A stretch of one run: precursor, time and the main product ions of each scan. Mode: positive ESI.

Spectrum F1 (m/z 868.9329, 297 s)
706.4255:100 722.4293:80 398.1758:70 707.4012:64 723.4016:60 399.1736:28 724.4252:21 708.4189:20 722.5888:18 850.4706:16 723.6239:11 707.5748:11 851.4335:9 706.6141:9 380.1337:6 400.2089:6 560.3171:5 398.3446:4 709.4604:4

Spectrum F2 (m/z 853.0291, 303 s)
706.4026:100 707.3940:56 398.1490:37 706.5863:25 708.3628:19 399.1252:10 707.5560:6 708.5348:4

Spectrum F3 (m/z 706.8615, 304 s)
560.3262:100 398.1968:61 561.2427:60 399.1581:28 560.5004:20 380.1559:18 562.2028:11 384.0398:7 562.3865:5 561.3927:5 367.1155:5 382.1674:4 381.0306:4 563.2335:4

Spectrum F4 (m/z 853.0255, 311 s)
706.4606:100 707.4057:74 398.1896:29 708.4194:27 399.2032:13 707.5939:7

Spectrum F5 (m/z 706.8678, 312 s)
560.2518:100 398.1860:48 561.2499:40 561.4836:13 399.1415:12 562.3057:11 380.2112:5 381.0860:4 587.3343:4

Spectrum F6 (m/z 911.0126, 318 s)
706.4077:100 764.4116:98 398.1377:92 765.4143:86 399.1310:65 850.4785:53 851.4238:34 707.4546:28 764.5793:24 766.3766:20 837.5404:20 765.6139:19 751.9906:15 708.3677:12 868.4451:12 850.8384:11 668.0647:9 852.5674:9 403.7094:8 668.2167:8 399.9590:8 564.9963:7 658.7723:7 380.1471:7 561.5220:7 707.1276:7 671.8045:7 367.0840:7

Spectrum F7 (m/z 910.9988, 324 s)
764.3741:100 765.3506:79 403.0845:74 399.1257:72 751.2094:70 766.3301:65 673.7729:56 836.5220:54 868.3657:45 750.2605:44 579.0641:43 850.4222:43 746.4907:41 706.3647:40 627.8348:35 379.9908:34 701.7449:31 893.9910:30 819.0547:25 748.5837:24 509.0529:24 837.2446:22 724.3965:22 865.8968:21 809.0534:20 780.2754:15 664.3959:12 687.8948:10

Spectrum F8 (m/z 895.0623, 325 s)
834.5244:100 749.3503:82 768.1473:74 835.5530:73 748.5142:73 701.1028:62 706.3045:52 734.3665:51 690.3970:51 706.5444:47 879.4291:47 707.4075:34 857.2802:33 750.8344:30 398.1427:28 834.2876:27 751.2720:26 708.4792:25 875.1471:24 717.9929:23 876.2407:22 581.9307:21 541.8970:19 746.3969:18 557.8975:17 563.5525:17 783.5870:16 395.9913:16

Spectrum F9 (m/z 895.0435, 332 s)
846.0153:100 398.1310:67 734.4221:67 706.5843:52 560.3385:47 834.4789:42 812.7093:36 750.4600:33 718.1474:33 864.2656:27 495.0844:25 405.9590:23 667.9900:22 780.0526:21 877.4899:21 798.1467:21 399.1466:21 829.2401:21 765.8337:21 761.3352:20 735.3177:20 765.0986:16 618.9888:16 847.1160:14 818.6846:14 725.0518:14 835.4285:14 748.1454:13

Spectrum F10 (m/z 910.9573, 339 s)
764.3912:100 748.4439:86 748.2320:54 749.4559:51 850.4742:49 851.4182:39 765.4243:32 398.1570:27 399.0477:27 879.3052:25 890.8685:23 767.5529:21 864.7097:21 750.2173:20 765.6896:20 489.8344:19 775.3660:18 766.4658:17 830.0536:16 426.1156:15 748.6989:15 865.2718:14 750.3934:13 825.3039:13 691.0529:13 828.2269:13 745.1781:11 843.3655:10

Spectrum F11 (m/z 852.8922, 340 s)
706.3983:100 707.3552:52 708.3212:11 700.5258:11 437.9613:8 398.1513:8 706.7604:8 802.4585:8 745.3655:5 834.0964:5 560.2720:5 640.0528:4

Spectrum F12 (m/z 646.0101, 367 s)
394.9025:100 377.8839:76 351.9478:56 627.0867:33 267.9290:31 233.0199:24 614.3641:22 352.9059:21 628.1820:20 395.9499:19 391.9908:18 270.1123:18 266.0378:15 182.1781:12 378.8731:12 602.2046:12 334.9473:11 251.0045:11 360.9312:10 451.0216:10 530.8972:9 262.8031:9 307.8034:9 217.8970:8 517.1503:7 234.9592:7 371.8342:6 604.1151:6

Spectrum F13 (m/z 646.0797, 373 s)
603.2201:100 629.2761:54 394.9694:40 604.2223:27 619.2441:25 377.9059:22 557.2498:20 601.4465:16 500.1654:16 630.2287:16 334.9617:15 351.8434:15 267.9677:14 586.2101:12 585.0915:10 575.1289:10 541.2412:10 585.3530:9 352.0276:9 387.3246:9 627.0988:8 630.3684:8 232.9138:7 349.9829:7 252.0006:7 250.9535:7 584.2800:6 315.8971:6

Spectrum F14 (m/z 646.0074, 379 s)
377.9052:100 395.0039:58 351.8990:37 350.8966:30 629.3249:28 268.0998:28 619.2404:24 290.9279:24 604.2410:23 378.8679:23 574.9299:22 215.9597:21 601.2715:18 628.2722:17 251.0840:17 628.0930:14 602.9597:12 334.7712:7

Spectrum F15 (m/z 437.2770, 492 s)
302.9017:100 303.8769:28 319.0217:15 312.2417:9 409.2949:7 376.9598:6 300.9277:5

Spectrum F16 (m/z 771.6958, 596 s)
685.3333:100 507.1785:40 419.0110:25 551.0348:25 686.3080:23 508.0758:15 752.3259:14 523.1381:13 645.3334:12 331.0281:11 271.0424:9 687.1998:9 524.1440:9 420.0042:8 360.0215:8 551.2080:7 272.0304:7 701.3341:7 647.1724:7 314.9431:6 331.9280:6 491.0530:6 755.4456:6 508.3708:6 289.0221:6 646.1469:6 687.8978:5 514.1788:5

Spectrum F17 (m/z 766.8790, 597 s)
749.4011:100 750.3593:37 750.0327:23 441.0221:17 748.9786:14 735.0570:13 291.1469:11 220.9595:11 683.4531:10 485.0423:10 555.8990:10 748.3967:9 424.9514:9 359.1156:8 617.2933:7 720.1472:7 447.8580:7 751.2738:7 747.5858:7 425.9910:7 751.4645:7 522.1829:6 264.9025:6 238.8965:6 675.1156:5 216.9590:5 748.7790:4 704.3356:4

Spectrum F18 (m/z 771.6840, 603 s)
685.2839:100 738.2660:88 710.6782:63 690.1287:62 645.1161:56 599.1158:54 686.3397:52 686.1719:51 308.9907:45 709.2405:39 734.2098:39 647.1780:39 707.1758:38 273.8969:37 723.5228:36 425.0218:33 495.1778:33 352.0544:32 682.2092:32 419.8347:32 418.9334:30 741.3027:27 661.1780:27 467.1152:27 727.2719:26 551.3025:25 315.1466:25 340.8967:24

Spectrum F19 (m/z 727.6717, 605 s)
641.1791:100 711.1346:55 632.8966:44 667.0218:41 710.3533:39 409.9904:38 601.4691:37 649.2405:32 679.3256:32 645.1838:32 288.2406:29 642.2407:28 551.2720:24 323.2406:22 471.0844:22 647.1087:21 242.9592:21 612.3348:21 479.0844:21 646.1252:21 270.8956:21 518.1777:20 708.1789:19 563.1491:18 462.9504:16 271.9590:15 571.4921:14 465.0527:14

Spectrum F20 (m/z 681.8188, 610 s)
636.3135:100 664.3113:83 553.2793:67 535.2269:45 637.3259:43 665.3286:32 554.2240:23 536.2473:16 405.0252:13 534.2446:12 638.2661:9 555.2833:8 349.9460:7 594.3109:7 566.2571:6 387.9325:6 277.0089:6 666.3058:6 537.2607:5 331.9454:5 350.9814:4 653.3795:4 348.9104:4 449.2233:4 577.3444:4 359.9853:4

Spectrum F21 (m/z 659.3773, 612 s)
642.2986:100 641.3108:39 303.1329:39 428.0845:33 643.3088:27 231.9629:25 513.1546:23 359.1486:17 377.0471:14 495.1512:11 400.0449:10 429.1279:7 213.9516:7 511.2083:7 514.1938:6 298.9671:6 639.3513:6 496.3115:5 304.1284:5 300.9681:5 219.8991:5 624.3074:5 215.0211:5 283.0418:5 557.2703:4 625.4008:4 341.0795:4 233.0088:4

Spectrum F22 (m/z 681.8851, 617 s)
638.3510:100 555.1859:86 664.3125:68 553.2371:63 534.1989:63 666.3498:48 537.1926:47 636.2990:38 535.2117:38 554.2420:36 556.2505:35 536.2642:30 639.2999:25 406.9832:21 665.4854:19 667.4035:18 541.2404:16 264.1470:16 404.9279:15 665.1971:15 305.8965:13 278.9634:13 636.4934:13 302.8966:13 637.3247:13 348.8229:13 333.8970:13 470.0016:11

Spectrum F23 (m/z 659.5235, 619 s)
642.3350:100 232.0278:76 303.0786:67 641.3196:57 598.2930:47 644.2825:42 479.0218:39 402.1367:38 359.1837:35 213.8990:28 496.1470:27 428.1118:20 642.4968:20 216.9910:20 382.9593:20 513.2091:18 585.1807:17 640.4727:16 208.9907:16 532.1472:16 412.1778:16 303.3154:16 607.3025:15 574.3345:15 411.1467:14 405.8345:14 459.0842:14 233.0571:14

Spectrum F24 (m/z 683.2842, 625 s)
666.6481:100 664.4097:34 535.2559:22 637.2915:19 638.3155:18 526.9944:12 404.9282:12 639.2719:12 648.5398:11 632.4595:10 271.0844:9 556.2717:9 242.9279:9 456.9593:8 557.1163:7 470.2093:7 536.1498:7 665.5224:7 625.1777:6 653.3347:6 342.0841:6 537.2104:6 667.1801:6 622.3364:5 618.3196:5 449.1154:5 408.0218:5 411.9902:5

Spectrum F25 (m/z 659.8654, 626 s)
641.2076:100 643.3030:71 638.7799:70 625.5584:64 303.1129:54 231.8648:52 640.4293:47 313.0913:45 427.1467:43 376.9610:43 522.1156:42 285.1084:38 428.0544:35 460.3343:34 405.2406:30 479.2094:30 578.8344:29 415.0851:29 573.2130:24 423.9282:24 356.9902:23 515.2865:20 344.9904:20 594.8038:20 400.1474:19 341.0525:19 617.4619:19 584.2719:16

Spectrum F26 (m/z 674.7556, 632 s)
656.3570:100 246.9649:67 303.1367:56 513.1985:44 428.0743:41 514.1940:31 359.1490:31 657.3420:30 520.2434:21 400.1111:18 658.2650:17 495.2350:17 496.2010:17 638.3365:16 376.9866:16 304.2150:14 341.0462:13 628.2327:12 655.9876:12 466.0226:10 630.2654:9 377.3311:8 658.5522:8 430.1100:8 411.1917:7 217.1327:7 215.0875:7 525.2788:7

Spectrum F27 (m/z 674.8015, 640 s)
303.1454:100 246.9768:100 428.1355:92 656.2535:81 393.0723:79 658.4636:67 341.0724:64 513.2588:54 512.9603:48 382.1780:46 628.3435:40 638.2608:33 383.1097:32 220.9959:31 575.8034:28 641.1780:28 655.2967:25 627.2942:25 659.3033:24 394.9614:23 219.8968:23 445.2746:22 630.3967:21 296.0215:21 335.8970:21 670.3032:21 210.9283:19 547.9614:18

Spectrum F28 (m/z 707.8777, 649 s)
626.2722:100 525.1008:34 627.3061:30 627.1110:28 342.8658:24 428.1722:18 625.9592:15 244.9405:14 642.2404:14 689.7419:12 533.0662:12 580.2090:11 689.2440:11 661.4285:11 265.1155:10 408.2090:9 690.4904:9 282.8656:8 427.8968:8 678.3967:7 454.8376:7 647.1970:6 663.2778:6 351.0848:6 637.9587:5 647.6163:5 692.5215:5 508.1469:4

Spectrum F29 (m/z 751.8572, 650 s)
569.0958:100 588.3655:84 570.2200:71 709.2779:68 298.8344:55 734.5324:54 735.8829:51 735.3692:49 710.2952:47 457.9281:44 270.9903:41 734.3360:41 429.2101:39 732.8654:39 283.8672:39 705.2717:34 504.8652:33 415.2091:31 410.7402:31 670.2092:30 475.0217:29 552.3660:27 571.3031:25 732.3177:24 616.3963:24 647.3964:23 554.4208:23 339.9279:22

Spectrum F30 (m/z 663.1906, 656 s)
549.1848:100 336.0128:86 449.0655:29 550.1627:27 336.9730:17 217.9942:11 450.0594:11 353.9958:6 535.1042:5 463.0385:5 563.1051:5 321.9926:4 551.2611:4

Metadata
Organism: Fungi
Mass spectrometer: amaZon X
Preparation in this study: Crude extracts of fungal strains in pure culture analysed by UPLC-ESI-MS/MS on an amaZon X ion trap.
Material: crude extract of pure fungal culture
Setting: root endosphere isolate
Method: UPLC-ESI-MS/MS, amaZon X
Dataset: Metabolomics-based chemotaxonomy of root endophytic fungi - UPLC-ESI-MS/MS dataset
